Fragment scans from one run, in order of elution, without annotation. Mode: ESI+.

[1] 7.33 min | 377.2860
mz_values = [123.0774,145.0065,146.9923,148.1095,149.0921,172.1067,178.9096,215.0950,218.1471,249.2421,260.1639,277.2259,277.8887,278.9691,279.1972,287.1465,291.1204,292.8476,295.2290,295.2408,296.2486,308.6677,313.6748,334.2502,337.1779,337.2042,351.1570,360.3182];
intensity_values = [0.178,0.205,0.196,0.223,0.214,0.214,0.187,0.214,0.240,0.276,0.240,0.730,0.214,0.214,0.320,0.231,0.223,0.516,0.708,1.000,0.543,0.187,0.205,0.187,0.418,0.187,0.231,0.409];

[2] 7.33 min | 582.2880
mz_values = [84.0106,89.0560,114.0606,133.0863,175.1376,207.0738,208.1777,223.1317,255.1883,258.0824,262.1936,269.0282,309.1975,343.1575,343.1808,360.9167,388.8052,433.0466,445.7043,485.0473,498.2314,498.9618,526.2672,554.2047,554.2798,556.8217,564.2882,572.2170];
intensity_values = [0.482,0.357,0.357,0.339,0.589,0.786,0.375,0.357,0.536,0.375,0.500,0.554,0.375,0.446,0.589,0.357,0.822,0.375,0.357,0.339,0.429,0.357,0.536,0.964,0.357,0.393,1.000,0.982];

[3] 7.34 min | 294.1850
mz_values = [77.0379,81.0738,94.0817,95.0843,109.0667,111.0444,123.0672,127.0099,131.0931,134.0925,148.0159,164.1059,182.1246,193.0140,193.1316,194.0779,209.1017,210.1342,217.0318,219.1315,222.2224,224.1005,225.2552,235.1300,236.1413,253.2185,261.8045,264.1668];
intensity_values = [0.295,0.385,0.474,0.474,0.654,0.333,0.308,0.385,1.000,0.308,0.308,0.641,0.397,0.551,0.321,0.321,0.346,0.308,0.308,0.333,0.295,0.359,0.308,0.333,0.321,0.603,0.423,0.295];

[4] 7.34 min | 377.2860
mz_values = [127.1110,128.0696,151.9719,153.9728,158.0675,164.1125,179.1410,191.1862,213.1599,214.0811,215.0713,215.0879,215.0951,219.0783,226.7412,233.1234,249.2264,254.9907,264.0774,277.2295,295.1526,295.2434,296.2436,303.1535,318.1938,338.1624,361.1037,377.2875];
intensity_values = [0.106,0.121,0.106,0.116,0.177,0.111,0.126,0.217,0.111,0.232,0.141,0.241,0.110,0.111,0.126,0.106,0.116,0.172,0.212,0.803,0.141,1.000,0.333,0.242,0.106,0.141,0.106,0.111];

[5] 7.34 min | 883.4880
mz_values = [361.0666,363.2399,372.1719,380.0214,392.1742,392.9642,454.8369,537.9779,554.9332,566.0876,704.1984,724.3769,733.4488,784.8695,792.9420,801.8824,807.6700,812.3856,825.2358,842.9485,843.0967,849.1506,855.5138,856.6268,883.4894];
intensity_values = [0.059,0.052,0.041,0.043,0.045,0.050,0.045,0.045,0.068,0.056,0.056,0.045,0.050,0.081,0.056,0.056,0.047,0.045,0.052,0.041,0.054,0.059,0.045,0.041,1.000];

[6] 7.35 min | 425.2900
mz_values = [101.0682,105.0698,132.0804,137.0602,182.1166,203.1205,214.9243,241.2018,254.0852,263.1236,275.1926,323.2405,331.2057,343.0629,343.0782,343.1061,343.2375,344.2324,345.0866,361.0152,363.0446,365.1588,373.6531,385.1334,385.1507,386.1209,405.0244,407.0496];
intensity_values = [0.079,0.053,0.038,0.042,0.040,0.038,0.042,0.043,0.038,0.047,0.045,0.040,0.038,0.040,0.043,0.091,1.000,0.038,0.042,0.138,0.085,0.060,0.045,0.038,0.170,0.045,0.038,0.066];

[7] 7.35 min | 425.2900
mz_values = [101.0576,101.0622,172.0555,173.0958,207.1409,208.1367,210.0811,211.1961,216.9858,218.0071,251.1356,268.1110,275.1951,275.2109,278.1695,279.0540,326.1810,329.1972,343.2317,343.2469,344.2353,344.2478,358.2262,378.2319,380.1618,385.1306,386.2004,408.2044];
intensity_values = [0.049,0.046,0.051,0.056,0.049,0.215,0.051,0.068,0.059,0.051,0.059,0.056,0.049,0.115,0.059,0.059,0.061,0.051,1.000,0.565,0.170,0.193,0.076,0.061,0.083,0.142,0.063,0.073];

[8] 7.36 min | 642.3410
mz_values = [131.0678,144.0871,172.1014,267.1165,298.7577,302.1868,329.1045,339.0974,355.1584,357.2144,358.2053,364.1149,364.2260,383.1481,384.2578,385.1000,421.0583,432.7393,481.1840,537.3209,541.7994,601.9355,607.2379,614.3355,624.4147,625.2705,638.1271,642.3502];
intensity_values = [0.044,0.183,0.041,0.056,0.042,0.041,0.044,0.046,0.051,0.039,0.044,0.041,0.059,0.041,0.056,0.083,0.117,0.041,0.103,0.142,0.044,0.046,0.064,0.064,0.058,0.041,0.041,1.000];

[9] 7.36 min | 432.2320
mz_values = [123.0586,144.9860,145.0980,179.1377,186.0993,188.0460,210.0298,217.1742,217.1893,232.1045,237.1201,241.9394,282.9106,284.1600,299.9942,307.1492,334.0856,334.1824,349.2410,369.2032,391.2132,391.2266,392.2140,401.2825,404.2584,415.1128,415.2753,432.2347];
intensity_values = [0.562,0.562,0.969,0.594,0.594,0.657,0.719,0.594,0.625,0.875,0.594,0.594,0.719,0.562,0.875,0.562,0.594,0.688,0.562,0.594,0.562,0.625,0.781,0.875,1.000,0.594,0.750,0.875];

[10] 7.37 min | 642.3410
mz_values = [167.1075,179.1150,213.1234,261.1787,268.1350,298.1468,308.1764,309.0956,313.0230,338.2037,357.2202,360.2049,368.7210,377.2286,382.6704,389.2060,421.7349,429.2099,452.7738,469.2541,474.0648,489.8028,493.2555,497.2770,523.2481,604.1898,604.4519,642.3467];
intensity_values = [0.036,0.137,0.044,0.039,0.039,0.039,0.050,0.100,0.053,0.069,0.053,0.048,0.037,0.068,0.039,0.044,0.071,0.053,0.053,0.039,0.044,0.071,0.052,0.062,0.055,0.043,0.059,1.000];

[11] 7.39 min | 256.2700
mz_values = [71.1032,96.0828,98.9733,119.0935,130.0618,130.0678,144.1740,144.1836,153.0476,155.0882,161.1349,183.1093,184.1168,186.1305,198.1292,199.1349,200.1497,213.1518,214.1486,214.1716,222.1297,223.1406,226.1705,228.1666,238.1487,238.1604,238.1738,242.0838];
intensity_values = [0.497,0.458,0.184,0.184,0.202,0.149,0.851,0.313,0.145,0.352,0.296,0.251,0.218,0.788,0.145,0.352,0.167,0.240,0.223,0.162,0.212,0.184,0.497,0.285,0.196,1.000,0.167,0.145];

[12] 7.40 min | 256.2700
mz_values = [60.0459,71.0840,105.0680,119.0963,137.0993,142.0948,144.1724,144.1816,157.0908,169.1032,171.1140,182.0996,185.1115,185.1197,198.1261,199.1361,199.1456,202.1224,208.1134,210.9611,212.1109,213.1586,223.1240,227.0778,236.1499,238.1593,238.1713,239.1216];
intensity_values = [0.222,0.543,0.207,0.160,0.181,0.155,1.000,0.741,0.150,0.139,0.124,0.129,0.209,0.251,0.283,0.306,0.309,0.134,0.145,0.129,0.139,0.279,0.160,0.129,0.134,0.294,0.310,0.238];

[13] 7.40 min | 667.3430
mz_values = [115.9562,147.0644,183.1017,292.0581,292.1994,328.1779,338.1261,391.1950,400.2175,419.7614,425.0497,481.8735,487.1701,488.0683,507.3105,508.3200,515.2924,525.9044,561.9944,584.2271,584.9320,603.3821,607.1270,638.3208,638.8408,649.2287,656.3206,659.3452];
intensity_values = [0.187,0.168,0.252,0.177,0.299,0.234,0.224,0.224,0.262,0.177,0.168,0.262,0.243,0.234,1.000,0.168,0.215,0.177,0.187,0.383,0.196,0.168,0.168,0.187,0.234,0.299,0.215,0.206];

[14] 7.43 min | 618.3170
mz_values = [143.0912,227.2303,258.1196,267.1145,285.1573,315.1513,325.1555,337.1716,347.2150,362.6924,382.2472,414.1822,416.2267,423.0927,441.1989,445.1277,451.2569,523.6362,536.2396,538.2761,562.2779,573.2975,576.9576,578.0756,578.2220,582.2680,597.3713,602.0689];
intensity_values = [0.306,0.580,0.306,0.306,0.322,0.322,1.000,0.355,0.322,0.322,0.403,0.419,0.419,0.548,0.322,0.339,0.580,0.306,0.339,0.468,0.339,0.306,0.371,0.548,0.355,0.306,0.645,0.484];

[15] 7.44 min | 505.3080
mz_values = [99.0468,130.0491,147.0869,189.0509,207.0720,212.0603,249.1668,259.0793,265.1120,293.2693,307.1574,319.0570,329.1361,337.2375,339.0522,340.7835,376.1704,385.1560,404.1295,423.1043,428.7067,446.1183,453.1535,460.1945,463.1807,487.7461,494.3293,497.2574];
intensity_values = [0.441,0.260,0.325,0.273,0.402,0.467,0.312,0.350,0.260,0.363,0.350,0.390,0.286,0.390,0.312,0.312,0.299,0.299,0.493,0.299,0.350,0.273,0.350,0.273,0.273,0.935,0.480,1.000];

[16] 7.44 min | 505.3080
mz_values = [134.1036,149.0240,189.0586,207.0595,251.1430,254.1371,258.1532,279.1104,279.1673,283.0918,285.0675,307.1733,323.1486,323.2258,329.1861,349.1052,353.0078,375.1196,376.1872,382.9086,405.0912,413.1226,425.0747,445.3148,465.1047,466.1749,487.3210,497.2511];
intensity_values = [0.286,0.343,0.400,0.371,0.286,1.000,0.286,0.314,0.257,0.257,0.357,0.314,0.314,0.300,0.271,0.343,0.429,0.271,0.286,0.286,0.343,0.271,0.357,0.300,0.286,0.472,0.271,0.314];

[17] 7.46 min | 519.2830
mz_values = [86.0576,89.0655,103.0811,177.1214,207.0722,209.0909,221.1145,221.1521,247.1796,252.9104,275.1387,277.0649,332.1681,333.1477,336.1761,357.2093,365.0946,410.1127,412.2425,429.0770,433.7062,446.2937,479.1202,490.2640,490.2996,491.2990,501.3067,502.2944];
intensity_values = [0.253,0.387,0.320,0.373,0.240,0.240,0.240,0.427,0.373,0.360,0.760,0.267,0.373,0.253,1.000,0.866,0.307,0.627,0.267,0.267,0.293,0.413,0.347,0.280,0.267,0.360,0.280,0.293];

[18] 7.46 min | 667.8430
mz_values = [289.2107,305.1715,317.1219,349.2345,367.1812,410.7556,412.2070,436.0206,451.0592,503.2361,506.9424,517.2880,524.0880,526.7386,536.9897,543.5481,565.4537,568.1774,585.9830,587.3053,588.2865,594.1003,608.3106,632.0153,639.2528,640.3627,641.3561,654.3102];
intensity_values = [0.300,1.000,0.383,0.317,0.333,0.583,0.300,0.383,0.333,0.416,0.600,0.317,0.400,0.300,0.517,0.433,0.300,0.333,0.300,0.583,0.400,0.300,0.300,0.333,0.350,0.400,0.300,0.367];

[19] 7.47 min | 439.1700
mz_values = [95.0821,112.1200,113.9661,124.0532,133.0851,142.1570,159.1213,173.1041,181.0525,182.1212,191.0520,220.0470,221.0821,247.0259,248.1246,259.0335,308.9159,317.0981,318.1914,318.8068,334.0209,342.3251,353.0628,357.1073,361.0798,397.2804,404.2465,407.2077];
intensity_values = [0.330,0.247,0.247,0.212,0.235,0.212,0.247,0.235,0.235,0.224,0.471,0.212,0.318,0.224,0.588,0.683,0.282,0.235,0.224,0.671,0.271,1.000,0.282,0.777,0.412,0.318,0.294,0.282];

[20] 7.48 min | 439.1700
mz_values = [85.0635,119.0886,127.0748,171.1124,214.9277,221.1310,227.0689,237.0435,242.9446,250.0245,256.9874,261.2320,282.1535,285.1621,285.1794,289.1962,291.0247,314.1534,323.1779,335.0452,337.1198,345.3109,393.2649,398.2005,398.2536,403.2088,407.1128,421.2401];
intensity_values = [0.489,0.532,0.383,0.489,0.553,0.468,0.596,0.383,0.425,0.383,0.787,0.404,0.766,0.447,0.468,0.511,0.425,0.872,0.425,0.468,0.425,0.681,0.447,0.447,0.511,1.000,0.596,0.809];

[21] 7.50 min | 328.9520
mz_values = [80.9707,80.9779,91.0565,98.9851,100.9889,105.0736,109.9901,118.0737,119.0849,129.9031,139.0163,149.0894,153.1258,163.0351,168.0358,169.0040,176.9591,179.1095,191.1346,202.8681,243.0711,243.0971,270.2456,289.1450,297.1483,311.1892,312.2694,312.2852];
intensity_values = [0.025,0.054,0.027,1.000,0.036,0.022,0.026,0.023,0.029,0.025,0.023,0.022,0.039,0.047,0.023,0.025,0.024,0.043,0.022,0.023,0.029,0.022,0.039,0.102,0.025,0.024,0.148,0.095];

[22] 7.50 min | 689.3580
mz_values = [253.1214,277.0111,312.1691,332.3727,343.1521,370.2332,381.0498,397.1729,399.2313,420.1825,465.7846,504.2933,533.2682,540.9419,549.4901,572.9468,585.1726,644.1780,647.2912,651.3624,651.5073,654.1852,654.6268,660.3430,671.1563,678.1818];
intensity_values = [0.126,0.199,0.126,0.139,0.185,0.146,0.119,0.172,0.543,0.159,0.146,0.119,0.126,0.119,0.119,0.132,0.139,0.119,0.199,1.000,0.132,0.152,0.166,0.126,0.119,0.179];

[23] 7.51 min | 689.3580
mz_values = [95.0451,138.9034,197.0771,207.1076,222.0628,266.8087,290.0789,365.1585,374.2315,382.1674,395.0453,415.0475,426.2016,453.2423,514.9006,515.7894,537.6149,538.9357,563.9446,579.3248,580.2001,591.3011,603.4030,630.8082,631.8514,640.5985,660.6970,660.8320];
intensity_values = [0.400,0.333,0.433,0.300,0.300,0.400,0.317,0.300,0.500,0.517,0.300,0.300,0.333,0.317,0.300,0.300,1.000,0.300,0.317,0.367,0.367,0.300,0.333,0.333,0.716,0.716,0.367,0.700];

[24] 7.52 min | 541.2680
mz_values = [147.1182,155.1008,201.0938,224.2072,225.0909,246.1491,246.2327,250.0870,260.1112,261.1295,273.0777,340.1866,351.1912,353.1985,363.9540,383.1254,384.8556,394.4419,396.1598,397.0228,398.1805,409.9859,419.7675,441.8039,442.8158,454.6851,501.1799,509.2969];
intensity_values = [0.157,0.165,0.165,0.174,0.182,1.000,0.273,0.190,0.190,0.182,0.248,0.157,0.165,0.165,0.174,0.281,0.165,0.182,0.165,0.174,0.165,0.314,0.265,0.207,0.182,0.215,0.182,0.174];

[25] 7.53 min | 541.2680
mz_values = [95.0876,121.1017,184.0783,249.0366,261.1401,263.1337,267.1312,283.1418,298.2149,302.0815,326.0975,354.9510,364.8978,371.7104,373.9227,379.2426,385.2001,388.1833,393.0985,398.0101,400.6876,426.8965,439.1285,440.3348,441.7992,496.2429,520.2568,541.2641];
intensity_values = [0.482,0.482,1.000,0.446,0.357,0.375,0.339,0.357,0.375,0.357,0.411,0.589,0.322,0.500,0.536,0.625,0.339,0.428,0.357,0.375,0.571,0.339,0.982,0.464,0.661,0.661,0.768,0.750];

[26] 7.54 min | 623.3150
mz_values = [192.0975,195.0746,220.1039,244.0764,265.0685,317.1240,351.1426,360.9127,428.1313,437.9195,491.2633,507.3102,510.2802,517.3748,518.0722,531.4792,541.9993,551.2712,557.7792,558.5861,562.0929,563.2489,565.2349,578.0242,582.3188,586.7805,604.9740,621.1539];
intensity_values = [0.512,0.488,0.537,0.463,0.634,0.537,1.000,0.609,0.756,0.463,0.854,0.537,0.658,0.488,0.609,0.658,0.781,0.732,0.585,0.609,0.585,0.707,0.512,0.585,0.927,0.902,0.488,0.488];

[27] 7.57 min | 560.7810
mz_values = [72.0601,89.0602,99.9853,142.1283,149.0950,207.0668,245.0709,256.8930,269.1106,307.1733,333.1365,347.0895,349.1985,383.1375,384.2223,397.2144,409.1209,441.2209,456.0902,462.0548,503.0194,503.2991,519.2236,519.9469,520.2419,526.3173,551.7969,554.2747];
intensity_values = [0.919,0.449,0.551,0.531,0.572,0.694,0.510,0.694,0.510,0.510,0.429,0.858,0.490,0.429,0.877,0.775,0.674,0.510,0.980,0.572,1.000,0.551,0.490,0.531,0.715,0.531,0.449,0.858];

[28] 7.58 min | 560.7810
mz_values = [115.0856,121.0279,137.0626,149.0228,174.9334,182.0657,218.1265,236.1243,246.1446,275.0187,292.1465,317.1353,328.1995,335.1017,381.1418,389.1310,389.1884,402.3109,403.1108,411.2068,418.9590,429.4333,476.2392,503.0141,515.7484,521.0955,558.1540,560.7777];
intensity_values = [0.485,0.411,0.803,0.429,0.411,0.728,0.448,0.616,0.448,0.411,0.411,0.989,0.597,0.466,0.392,0.952,0.392,0.523,0.504,0.448,0.448,0.523,0.448,0.392,0.635,0.392,0.504,1.000];

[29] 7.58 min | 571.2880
mz_values = [144.0792,160.1246,181.0918,235.0736,281.2074,283.1740,284.2026,321.2151,322.8678,332.0941,339.1096,379.1799,418.7560,422.0728,426.5027,446.1132,472.2798,495.0648,524.1090,527.2578,528.2095,532.1194,542.7932,543.2484,551.9573,553.2311,554.2693,571.2896];
intensity_values = [0.313,0.516,0.281,0.344,0.406,0.547,0.297,0.438,0.328,0.516,0.344,1.000,0.297,0.359,0.313,0.484,0.766,0.500,0.297,0.313,0.359,0.328,0.297,0.313,0.375,0.375,0.328,0.821];

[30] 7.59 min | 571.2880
mz_values = [99.0457,115.0420,181.0340,192.0799,210.1573,212.9535,217.0989,224.1031,270.1208,346.1754,370.1410,384.6996,400.1723,413.2331,419.1977,446.3056,455.1781,463.0327,490.0301,495.7421,530.2980,531.2647,541.0927,542.2864,554.1777,554.8536,564.3192,571.2878];
intensity_values = [0.318,0.364,0.318,0.303,0.364,0.636,0.288,0.288,0.303,0.333,0.333,0.318,0.394,0.424,0.364,0.318,0.288,0.621,0.394,0.545,0.333,0.939,0.288,0.318,0.303,0.470,0.288,1.000];

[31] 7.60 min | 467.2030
mz_values = [110.0569,127.1084,133.0688,141.0743,176.0338,203.9729,205.0936,207.0761,226.1076,237.1847,269.1313,293.1361,307.1173,307.7411,321.2181,325.2610,363.1184,363.1328,369.2056,373.2398,394.7257,409.1298,409.2696,427.1691,427.2719,441.2491,450.2916,452.2294];
intensity_values = [0.441,0.339,0.339,0.339,0.864,0.339,0.322,0.916,0.458,0.407,0.695,0.356,0.424,0.390,0.356,0.542,0.339,0.407,0.441,0.356,1.000,0.949,0.373,0.881,0.339,0.339,0.407,0.356];

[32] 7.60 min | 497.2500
mz_values = [83.0853,109.0282,113.0963,130.0613,152.0027,184.0757,197.1093,251.1793,282.1505,283.1882,293.0915,294.1205,303.1511,304.9974,312.9553,331.1128,337.2256,349.1537,357.7605,358.1917,383.1550,392.1324,397.3022,409.2145,415.1775,455.1564,455.7460,457.2144];
intensity_values = [0.357,0.393,0.321,0.339,0.536,0.500,0.339,0.661,0.339,0.375,0.536,0.446,0.804,0.357,0.375,0.411,0.375,0.446,0.393,1.000,0.339,0.411,0.357,0.375,0.357,0.375,0.375,0.678];

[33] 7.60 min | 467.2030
mz_values = [140.0599,205.1692,219.1268,247.0303,251.1063,253.1128,260.9995,264.1802,266.1113,269.1089,280.9547,285.0780,297.0690,298.1974,303.9389,306.0663,307.2220,319.1443,328.0032,334.1874,343.8528,344.8109,381.1418,431.8171,432.2321,448.2211,449.2837,450.2425];
intensity_values = [0.281,0.225,0.326,0.236,0.270,0.303,0.202,0.225,0.236,0.730,0.270,0.281,0.213,0.258,0.213,0.225,0.213,1.000,0.213,0.281,0.258,0.236,0.236,0.326,0.247,0.258,0.270,0.225];

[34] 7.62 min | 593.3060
mz_values = [105.0392,133.0903,174.0365,207.1463,221.1443,221.1649,229.1115,233.1577,249.0999,256.1814,263.0226,263.2071,278.1291,286.1328,288.0501,302.0851,322.8301,341.2041,378.2315,390.2086,423.7293,467.9742,469.2493,507.1296,507.2693,552.1808,560.1274,593.3101];
intensity_values = [1.000,0.661,0.839,0.951,0.484,0.451,0.597,0.355,0.677,0.387,0.387,0.355,0.694,0.371,0.419,0.516,0.806,0.403,0.564,0.484,0.355,0.435,0.387,0.355,0.355,0.371,0.500,0.629];

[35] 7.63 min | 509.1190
mz_values = [82.0657,135.0550,173.1289,190.0599,205.0564,212.1111,233.1109,237.1224,263.0897,263.1032,265.1064,265.1171,283.1202,333.0942,337.1075,340.0356,345.3814,366.2066,371.7989,396.1801,408.8371,413.2768,415.0309,450.1212,450.2529,463.1582,481.1737,509.1233];
intensity_values = [0.108,0.103,0.108,0.140,0.113,0.167,0.103,0.124,0.259,0.248,0.642,1.000,0.205,0.113,0.108,0.113,0.108,0.162,0.162,0.146,0.130,0.124,0.113,0.124,0.108,0.108,0.113,0.323];

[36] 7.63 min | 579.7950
mz_values = [99.0797,133.0847,215.0872,227.0959,238.8914,240.1825,242.1814,264.0290,297.1294,305.1668,326.1754,336.1118,337.1770,354.1400,359.9086,380.6939,393.2022,397.2268,420.0579,443.2534,456.9433,479.0463,521.7546,550.7732,550.7987,562.3047,570.8114,579.7960];
intensity_values = [0.166,0.166,0.174,0.174,0.222,0.642,0.166,0.230,0.214,0.206,0.269,0.261,0.182,0.190,0.214,0.222,0.230,0.182,0.182,0.539,0.214,0.261,0.206,0.182,0.190,0.269,0.206,1.000];

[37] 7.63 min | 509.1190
mz_values = [89.0597,99.0439,173.0962,187.0061,201.0581,201.0855,205.0490,207.0542,238.1420,245.0572,263.1000,265.1049,265.1187,266.1132,275.1222,283.0432,338.2071,339.1431,348.7585,365.2310,381.1227,385.9753,386.9062,415.9894,450.0204,451.0935,468.1639,481.2308];
intensity_values = [0.103,0.094,0.141,0.094,0.113,0.099,0.178,0.272,0.145,0.131,0.526,1.000,0.197,0.341,0.136,0.113,0.108,0.103,0.117,0.131,0.103,0.108,0.117,0.103,0.127,0.103,0.117,0.150];

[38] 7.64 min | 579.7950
mz_values = [117.0529,140.0681,171.1073,177.0962,189.1226,199.1269,236.1464,237.1258,257.1327,258.1551,261.1283,289.1395,290.1522,303.1438,305.1313,310.1890,313.1540,319.1594,372.2147,385.1256,424.1446,448.1919,461.0396,465.0433,493.0912,499.2831,542.2924,570.8001];
intensity_values = [0.429,0.260,0.923,0.520,0.325,0.455,0.403,0.455,0.429,0.598,0.260,0.325,0.273,0.299,0.273,0.273,0.260,0.260,0.312,0.884,0.273,0.286,0.312,0.312,0.416,0.390,1.000,0.676];

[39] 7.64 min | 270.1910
mz_values = [103.0606,110.1115,123.1160,124.1175,141.0594,143.0897,143.0981,145.1026,159.1178,160.1050,172.1144,172.1730,179.1869,184.0813,185.1160,197.1424,199.1399,209.1191,210.1057,214.1506,224.1436,227.1637,227.1749,229.1517,238.0945,242.1046,252.1427,252.1782];
intensity_values = [0.346,0.321,0.309,0.556,0.346,0.570,0.333,0.296,0.321,0.296,0.309,0.741,0.395,0.407,0.309,0.593,0.580,0.494,0.321,0.444,0.296,0.667,0.827,0.346,1.000,0.296,0.321,0.469];

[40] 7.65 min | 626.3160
mz_values = [226.1445,246.0333,263.1647,282.8589,312.1476,339.1164,362.1763,371.2186,377.3795,383.1387,389.2557,396.0989,400.2132,401.1945,404.1953,408.7709,410.0963,412.2386,415.0378,428.1031,439.1585,445.0696,447.1138,516.5656,597.2990,597.8216,608.3073,626.3202];
intensity_values = [0.119,0.178,0.154,0.125,0.113,0.119,0.160,0.113,0.131,0.160,0.125,0.231,0.178,0.119,0.142,0.142,0.231,0.131,0.172,0.261,0.231,0.243,0.136,0.160,0.196,0.125,0.142,1.000];

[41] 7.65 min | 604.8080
mz_values = [97.0666,125.0633,182.0808,198.0593,199.1098,227.1425,255.1485,294.1048,294.1493,346.1083,369.6944,372.1325,390.1182,395.1865,397.2146,400.2198,404.2207,407.9449,428.9336,433.1460,441.0819,472.2440,483.6828,523.2338,541.2427,547.2593,562.1011,595.8090];
intensity_values = [0.762,0.452,0.976,0.429,0.500,0.619,0.476,0.429,1.000,0.571,0.905,0.714,0.762,0.452,0.476,0.500,0.571,0.643,0.429,0.452,0.524,0.429,0.476,0.500,0.762,0.500,0.476,0.548];

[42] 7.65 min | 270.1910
mz_values = [109.0694,113.9782,120.0640,136.0686,142.1287,145.1028,148.0744,164.1178,177.1614,183.1149,186.1277,197.1165,198.1275,199.1463,211.1300,212.1513,213.1695,214.1598,223.1164,226.1870,227.1720,229.1629,229.1779,230.1413,240.1474,243.0941,252.1765,255.1267];
intensity_values = [0.493,0.435,0.362,0.348,0.507,0.637,0.594,0.449,0.377,0.362,0.367,0.348,0.522,0.377,0.493,0.493,0.362,0.478,0.348,0.391,0.695,0.493,1.000,0.348,0.666,0.855,0.956,0.362];

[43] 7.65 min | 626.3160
mz_values = [122.9609,127.0736,140.0676,174.1021,241.8610,265.1871,268.1808,292.1374,327.1159,342.1817,367.1933,411.0316,420.0035,429.2267,439.2425,446.1239,477.2593,481.2665,509.2549,543.7938,551.3038,559.2886,563.9580,579.3564,580.0727,585.0398,597.8301,608.3392];
intensity_values = [0.491,0.238,0.146,0.146,0.161,0.153,0.153,0.176,0.169,0.215,0.199,0.153,0.153,0.184,0.184,0.315,0.161,0.207,0.361,0.207,0.184,0.207,0.161,0.215,0.176,0.153,1.000,0.161];

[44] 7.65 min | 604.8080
mz_values = [89.0602,95.0847,150.0933,186.0854,227.9882,229.0567,247.1530,274.1135,285.0189,318.1865,327.1709,333.2000,336.9491,340.1424,356.2217,401.2240,402.7098,434.0211,454.1915,461.2299,478.9249,501.0574,519.0464,523.9695,547.9806,558.9725,571.3120,596.8214];
intensity_values = [0.301,0.289,0.337,0.313,0.349,0.313,0.241,0.241,0.241,1.000,0.265,0.241,0.590,0.217,0.410,0.241,0.229,0.349,0.241,0.241,0.458,0.241,0.241,0.325,0.253,0.289,0.386,0.253];

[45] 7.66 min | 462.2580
mz_values = [129.0524,164.9219,188.0894,229.0360,239.9387,243.0827,246.1489,252.1654,255.1208,287.1004,296.1306,313.1120,316.1309,335.0699,349.1040,354.1541,360.2756,362.8474,375.0855,398.2774,400.1486,404.3234,405.1786,418.2747,423.1741,430.1980,453.5058,462.2624];
intensity_values = [0.287,0.417,0.531,0.287,0.589,0.359,0.431,0.273,0.273,0.273,0.388,0.359,0.287,0.373,0.287,0.517,0.345,0.445,0.747,0.345,0.359,0.302,0.316,0.330,0.287,0.287,0.287,1.000];

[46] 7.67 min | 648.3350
mz_values = [108.0634,150.0536,240.2284,257.0383,288.1135,347.2098,367.1866,371.2279,372.1615,408.1722,459.2131,465.2600,506.5695,506.9443,524.2560,531.3622,546.2605,549.0173,549.2641,550.1323,559.3433,562.2012,562.9554,563.7927,567.0897,602.2242,606.2869,621.7602];
intensity_values = [0.562,0.312,0.328,0.328,0.328,0.281,0.281,0.281,0.297,0.297,0.281,0.312,0.312,0.406,0.281,0.344,0.484,0.297,0.516,0.500,0.297,1.000,0.312,0.328,0.281,0.484,0.297,0.297];

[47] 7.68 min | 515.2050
mz_values = [89.0636,98.1010,99.0413,107.0832,122.0567,152.1124,177.0862,191.0775,224.9395,250.0612,250.2152,263.1443,284.2497,291.1276,309.1698,351.0586,351.1337,377.1870,385.1840,412.2276,420.1575,453.2247,460.2812,475.2316,488.2455,492.2823,498.2506,515.2080];
intensity_values = [0.126,0.143,0.114,0.109,0.109,0.103,0.120,0.114,0.360,0.189,0.246,0.137,0.103,0.103,0.234,0.143,0.109,0.166,0.120,0.452,0.114,0.132,0.114,0.160,0.149,0.280,0.160,1.000];

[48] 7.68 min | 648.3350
mz_values = [89.0652,137.1321,191.1125,195.1333,201.1570,239.1535,263.1669,299.1319,303.2240,329.1472,344.9035,354.1472,380.9041,380.9673,417.1511,419.9766,441.8664,462.1351,484.9415,511.1841,519.9486,543.2636,564.0858,572.9162,603.1726,605.5635,619.8243,628.2302];
intensity_values = [0.400,0.580,0.500,0.360,0.460,0.380,0.380,0.780,0.480,0.480,0.420,0.360,0.560,0.360,0.360,0.420,0.620,1.000,0.480,0.360,0.460,0.480,0.380,0.660,0.380,0.420,0.600,0.380];

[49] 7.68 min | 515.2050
mz_values = [150.0947,153.1065,171.1446,197.0681,199.0963,225.0518,242.8500,249.1209,261.9535,274.9084,277.0825,287.8123,289.1591,290.1891,295.9264,296.9702,343.0516,343.2113,344.1145,344.2022,388.1222,392.9743,394.7386,413.0382,457.0092,470.2036,475.0654,481.2595];
intensity_values = [0.437,0.237,1.000,0.225,0.387,0.675,0.250,0.412,0.237,0.237,0.550,0.275,0.312,0.250,0.287,0.250,0.225,0.462,0.325,0.275,0.225,0.225,0.387,0.225,0.275,0.375,0.287,0.387];

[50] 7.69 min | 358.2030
mz_values = [106.0694,108.0530,123.1207,129.0149,129.0273,135.0510,138.9981,157.0967,158.0927,181.0221,185.0801,187.1129,239.0348,258.9180,270.1927,271.1659,273.9739,276.1937,276.2066,279.1319,283.1250,286.1676,298.1359,303.1688,312.1799,317.1705,317.2147,340.2256];
intensity_values = [0.223,0.212,0.547,0.201,0.502,0.413,0.435,0.268,0.279,0.201,0.301,0.234,0.268,0.234,0.335,0.212,0.324,0.279,1.000,0.257,0.379,0.368,0.324,0.234,0.268,0.212,0.413,0.234];

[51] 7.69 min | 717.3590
mz_values = [131.0816,257.1847,269.2093,277.1025,319.1549,341.1595,356.2563,415.2296,421.2017,435.1226,443.0925,472.7782,520.1359,534.0704,537.5648,592.0544,628.1705,631.1353,637.2388,638.1443,646.3263,657.9880,667.8707,676.9783,689.3244,717.3689];
intensity_values = [0.053,0.025,0.055,0.027,0.023,0.020,0.053,0.022,0.024,0.020,0.024,0.035,0.040,0.020,0.027,0.022,0.020,0.023,0.028,0.027,0.020,0.057,0.020,0.020,0.027,1.000];

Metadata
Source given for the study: cover crops
Preparation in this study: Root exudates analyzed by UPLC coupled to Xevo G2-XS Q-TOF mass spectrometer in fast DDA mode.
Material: root exudate
Study: CoverCrop RootExudates LCMS/MS DDA
MassIVE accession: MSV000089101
